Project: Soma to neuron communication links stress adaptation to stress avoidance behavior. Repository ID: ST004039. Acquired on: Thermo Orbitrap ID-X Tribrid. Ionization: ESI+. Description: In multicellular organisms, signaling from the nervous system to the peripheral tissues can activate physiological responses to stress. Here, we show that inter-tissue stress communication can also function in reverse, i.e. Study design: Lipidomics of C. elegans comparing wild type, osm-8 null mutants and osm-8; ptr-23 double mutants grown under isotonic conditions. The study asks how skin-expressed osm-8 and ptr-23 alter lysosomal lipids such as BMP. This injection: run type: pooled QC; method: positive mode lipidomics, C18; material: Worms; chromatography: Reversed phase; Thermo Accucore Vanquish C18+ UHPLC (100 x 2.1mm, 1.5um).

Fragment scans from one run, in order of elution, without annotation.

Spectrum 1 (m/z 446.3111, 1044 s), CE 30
over 50%: 59.0603, 88.1120, 102.1278. 20 to 50%: 156.1583.

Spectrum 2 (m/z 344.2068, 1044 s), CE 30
over 50%: 88.1118, 91.1056, 211.1788, 280.2737.

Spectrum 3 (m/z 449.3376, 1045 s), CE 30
over 50%: 59.0603. 20 to 50%: 88.1119. 5 to 20%: 62.8349, 64.7252, 74.3756, 83.3898, 95.7670, 205.4679, 412.7986.

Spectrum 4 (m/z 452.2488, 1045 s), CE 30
over 50%: 89.0598, 118.0685, 119.1274, 137.0278, 239.1494, 298.7012, 443.2620. 20 to 50%: 70.0413.

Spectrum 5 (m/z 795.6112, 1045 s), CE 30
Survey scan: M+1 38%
over 50%: 250.2528. 20 to 50%: 616.6020, 795.6147. 5 to 20%: 238.2529, 268.2638, 618.6157. up to 5%: 164.0092, 384.3843, 604.6020, 634.6171.

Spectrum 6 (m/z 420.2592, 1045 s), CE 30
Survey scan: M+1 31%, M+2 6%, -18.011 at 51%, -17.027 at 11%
over 50%: 99.0442, 101.7541.

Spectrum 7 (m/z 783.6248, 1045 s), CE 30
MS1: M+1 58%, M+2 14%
over 50%: 184.0737. 20 to 50%: 88.1119, 104.1064, 355.0488.

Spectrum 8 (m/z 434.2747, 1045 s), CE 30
over 50%: 88.1119. 20 to 50%: 50.6722, 70.2535, 74.0967, 97.3148, 128.5605, 148.3494, 278.2371, 346.4986.

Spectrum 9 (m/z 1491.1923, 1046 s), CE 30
over 50%: 605.5872. 20 to 50%: 606.5894. 5 to 20%: 389.3077, 424.4807, 472.1750, 560.9475, 695.2637.

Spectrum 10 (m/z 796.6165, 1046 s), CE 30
over 50%: 250.2528. 20 to 50%: 616.6024. 5 to 20%: 238.2528, 268.2635, 618.6180. up to 5%: 251.2584, 384.3831, 604.6024, 634.6138.

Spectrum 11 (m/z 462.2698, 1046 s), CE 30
over 50%: 57.0699, 69.0699, 71.0853, 83.0854, 88.1121, 97.1010, 102.1279, 111.1171. 20 to 50%: 59.0606, 85.1011, 111.0801, 171.8917, 179.2101, 432.8332.

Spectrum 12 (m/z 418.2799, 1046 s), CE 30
over 50%: 88.1120. 20 to 50%: 59.0603, 74.0965, 102.1280.

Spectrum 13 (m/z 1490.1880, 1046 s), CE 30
over 50%: 605.5859. 20 to 50%: 353.3057. 5 to 20%: 202.7610, 308.0155, 354.3101, 392.2947, 1128.7433.

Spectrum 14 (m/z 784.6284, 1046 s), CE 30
over 50%: 88.1120. 20 to 50%: 184.0734. 5 to 20%: 172.8058, 456.9229.

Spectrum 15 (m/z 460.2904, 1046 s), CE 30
over 50%: 88.1120, 119.0858, 159.0656. 20 to 50%: 81.9868, 102.1274, 117.9705, 135.0803, 383.3139, 413.9238.

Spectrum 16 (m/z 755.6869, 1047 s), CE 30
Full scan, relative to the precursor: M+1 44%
over 50%: 192.9624, 392.7704, 402.6888, 428.7539, 498.7373.

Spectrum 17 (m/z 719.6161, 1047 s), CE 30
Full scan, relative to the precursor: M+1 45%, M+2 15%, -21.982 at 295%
over 50%: 719.6155. 5 to 20%: 79.9578. up to 5%: 80.0688, 579.5585, 659.5963, 660.6091, 699.8186.

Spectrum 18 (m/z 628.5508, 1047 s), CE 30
over 50%: 133.0859, 285.2218. 20 to 50%: 71.0859, 267.2105, 526.6930.

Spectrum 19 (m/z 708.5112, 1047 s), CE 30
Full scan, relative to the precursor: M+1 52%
over 50%: 495.2657, 551.3279, 607.3942. 20 to 50%: 663.4550. 5 to 20%: 104.8794, 439.2031, 495.3400, 608.3956.

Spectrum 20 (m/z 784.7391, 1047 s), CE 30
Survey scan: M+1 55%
over 50%: 88.1120. 5 to 20%: 184.0739. up to 5%: 120.9665, 131.1272, 249.2729, 342.0093, 540.4735, 643.5903.

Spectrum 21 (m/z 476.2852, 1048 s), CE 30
over 50%: 59.0602, 88.1121. 20 to 50%: 65.7158, 69.4385, 74.0962.

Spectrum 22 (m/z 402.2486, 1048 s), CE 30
over 50%: 88.1120. 20 to 50%: 70.9832, 102.1278, 160.0638, 264.8853, 281.8822.

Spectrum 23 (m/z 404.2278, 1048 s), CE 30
over 50%: 88.1120. 20 to 50%: 59.0605, 99.0437, 102.1280, 161.9953.

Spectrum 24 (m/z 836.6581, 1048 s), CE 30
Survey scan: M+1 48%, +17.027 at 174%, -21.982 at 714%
over 50%: 836.6578. 5 to 20%: 92.9625, 184.0735. up to 5%: 313.2867, 440.2769.

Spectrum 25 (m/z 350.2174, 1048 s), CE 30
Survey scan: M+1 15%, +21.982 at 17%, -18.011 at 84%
over 50%: 58.0116, 60.5257, 62.7555, 67.5826, 72.9639, 88.3891, 112.8232, 172.6343.

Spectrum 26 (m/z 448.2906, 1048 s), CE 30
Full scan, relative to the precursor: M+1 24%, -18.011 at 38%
over 50%: 88.1120. 5 to 20%: 56.2237, 59.0605, 79.4702, 99.0442, 131.4147, 181.4548, 245.3257.

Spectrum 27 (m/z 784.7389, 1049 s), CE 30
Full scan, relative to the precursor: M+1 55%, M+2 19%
over 50%: 88.1119. 5 to 20%: 184.0734, 502.3987, 757.7299.

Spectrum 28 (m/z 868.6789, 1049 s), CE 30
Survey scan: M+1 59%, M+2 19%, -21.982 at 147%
over 50%: 184.0732, 868.6837. up to 5%: 124.9997.

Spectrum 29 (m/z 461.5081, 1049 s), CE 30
over 50%: 59.0604, 88.1120. 20 to 50%: 83.0856, 384.3188.

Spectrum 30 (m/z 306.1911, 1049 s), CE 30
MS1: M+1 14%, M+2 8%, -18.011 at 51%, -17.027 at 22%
over 50%: 86.9409, 113.0594, 160.2012, 179.1982, 190.2462, 264.3188.

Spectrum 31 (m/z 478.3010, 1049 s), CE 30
over 50%: 88.1119. 5 to 20%: 59.0604. up to 5%: 115.1267, 250.4292.

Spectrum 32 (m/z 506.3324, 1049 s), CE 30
over 50%: 88.1121. 20 to 50%: 57.8655, 59.5557, 76.2899, 115.0745, 155.4992, 166.3449, 185.5511, 199.4946, 390.2557.

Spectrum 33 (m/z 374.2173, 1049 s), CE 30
over 50%: 88.1119. 20 to 50%: 60.6351, 74.0962, 120.3973.

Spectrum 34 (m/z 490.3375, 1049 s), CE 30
over 50%: 88.1119. 20 to 50%: 59.0604, 169.0188. 5 to 20%: 113.6755, 159.3453.

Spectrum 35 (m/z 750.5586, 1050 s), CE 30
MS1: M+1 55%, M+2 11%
over 50%: 88.1120. up to 5%: 86.7941.

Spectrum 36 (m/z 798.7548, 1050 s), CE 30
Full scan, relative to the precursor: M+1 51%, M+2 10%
over 50%: 102.1278, 250.2531. 20 to 50%: 184.0737, 251.2576. 5 to 20%: 90.0853, 385.1194, 398.3140, 436.4658, 567.3154, 618.6184.

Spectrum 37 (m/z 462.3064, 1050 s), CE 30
over 50%: 88.1120, 102.1279. 20 to 50%: 57.9444, 59.0603, 92.0206, 99.0434, 146.1445, 369.2511.

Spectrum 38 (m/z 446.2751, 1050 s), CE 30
over 50%: 88.1119. 20 to 50%: 102.1278, 342.0326. 5 to 20%: 363.1930.

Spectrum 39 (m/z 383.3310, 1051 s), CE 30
over 50%: 383.3289. 20 to 50%: 95.0856, 102.1278, 169.0858. 5 to 20%: 88.1118.

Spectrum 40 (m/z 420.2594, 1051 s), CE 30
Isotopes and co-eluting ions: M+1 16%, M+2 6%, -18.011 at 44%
over 50%: 59.0602, 87.9213, 88.1122, 97.0647, 174.1767, 275.7586.

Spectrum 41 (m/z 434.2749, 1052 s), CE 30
over 50%: 88.1119. 20 to 50%: 54.9212, 74.0964, 99.0442, 341.0100.

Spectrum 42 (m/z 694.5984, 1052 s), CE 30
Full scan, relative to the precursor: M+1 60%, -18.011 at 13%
over 50%: 80.9151, 88.1117, 103.8669, 669.9982.

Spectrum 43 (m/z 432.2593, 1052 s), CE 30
over 50%: 88.1119. 5 to 20%: 59.0605, 119.0853, 123.1141.

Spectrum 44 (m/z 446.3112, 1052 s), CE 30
over 50%: 88.1121. 20 to 50%: 102.1279. 5 to 20%: 139.3416, 196.4022.

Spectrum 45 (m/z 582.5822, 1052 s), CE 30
over 50%: 63.9925, 67.1739, 76.3964, 83.5499, 88.1121, 114.4208, 241.2679, 262.6458, 320.6290.

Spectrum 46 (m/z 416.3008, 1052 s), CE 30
over 50%: 88.1122. 20 to 50%: 102.1284, 119.0850. 5 to 20%: 136.8656.

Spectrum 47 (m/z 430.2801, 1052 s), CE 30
over 50%: 88.1121. 5 to 20%: 59.0604, 76.3716, 82.5414, 88.4300, 210.5330.

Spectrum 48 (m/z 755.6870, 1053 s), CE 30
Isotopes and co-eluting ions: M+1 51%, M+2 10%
over 50%: 184.0741. 20 to 50%: 541.9529.

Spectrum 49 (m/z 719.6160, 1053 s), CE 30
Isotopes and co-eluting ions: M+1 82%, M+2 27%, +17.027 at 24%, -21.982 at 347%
over 50%: 719.6147. 20 to 50%: 422.3355. 5 to 20%: 249.9963, 421.3297, 600.5104.

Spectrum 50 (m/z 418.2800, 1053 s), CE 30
over 50%: 88.1121. 20 to 50%: 53.9353, 55.0634, 74.0964, 97.0646, 102.1278, 238.0883.

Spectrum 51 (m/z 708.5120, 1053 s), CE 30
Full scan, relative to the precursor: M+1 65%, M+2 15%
over 50%: 495.2647, 551.3300, 607.3890. 20 to 50%: 663.4549. 5 to 20%: 243.9579, 488.9038, 608.3951.

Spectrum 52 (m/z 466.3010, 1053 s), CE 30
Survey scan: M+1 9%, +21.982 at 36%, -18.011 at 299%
over 50%: 51.9586, 55.8948, 79.9916, 88.1120.

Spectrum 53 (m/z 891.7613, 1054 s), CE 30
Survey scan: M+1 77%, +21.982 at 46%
over 50%: 172.9971, 455.9879, 666.6445.

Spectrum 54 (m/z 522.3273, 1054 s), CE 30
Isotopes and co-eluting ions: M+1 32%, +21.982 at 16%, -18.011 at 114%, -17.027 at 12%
over 50%: 88.1121. 20 to 50%: 102.1276, 236.3114.

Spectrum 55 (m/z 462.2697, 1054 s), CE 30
over 50%: 88.1122, 102.1277. 20 to 50%: 97.0646, 99.0438, 235.9249, 446.4878.

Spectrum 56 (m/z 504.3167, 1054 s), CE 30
over 50%: 88.1119. 20 to 50%: 57.3300, 78.9415, 102.1274, 214.4809.

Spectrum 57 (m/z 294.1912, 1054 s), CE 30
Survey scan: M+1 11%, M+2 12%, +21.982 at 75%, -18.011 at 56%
over 50%: 55.9737, 62.0103, 102.9356, 159.8043.

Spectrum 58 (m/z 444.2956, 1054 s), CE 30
over 50%: 88.1120, 102.1277. 20 to 50%: 73.9928, 111.8667, 297.7867, 412.1256.

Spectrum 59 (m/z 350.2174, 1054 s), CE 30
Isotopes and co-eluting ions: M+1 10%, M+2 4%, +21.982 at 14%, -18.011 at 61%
over 50%: 59.4378, 63.1439, 70.5419, 99.5903, 103.3315, 104.3488.

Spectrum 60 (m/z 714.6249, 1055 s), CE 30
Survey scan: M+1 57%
over 50%: 88.1119, 113.0599, 176.0816, 213.7602, 502.3398.
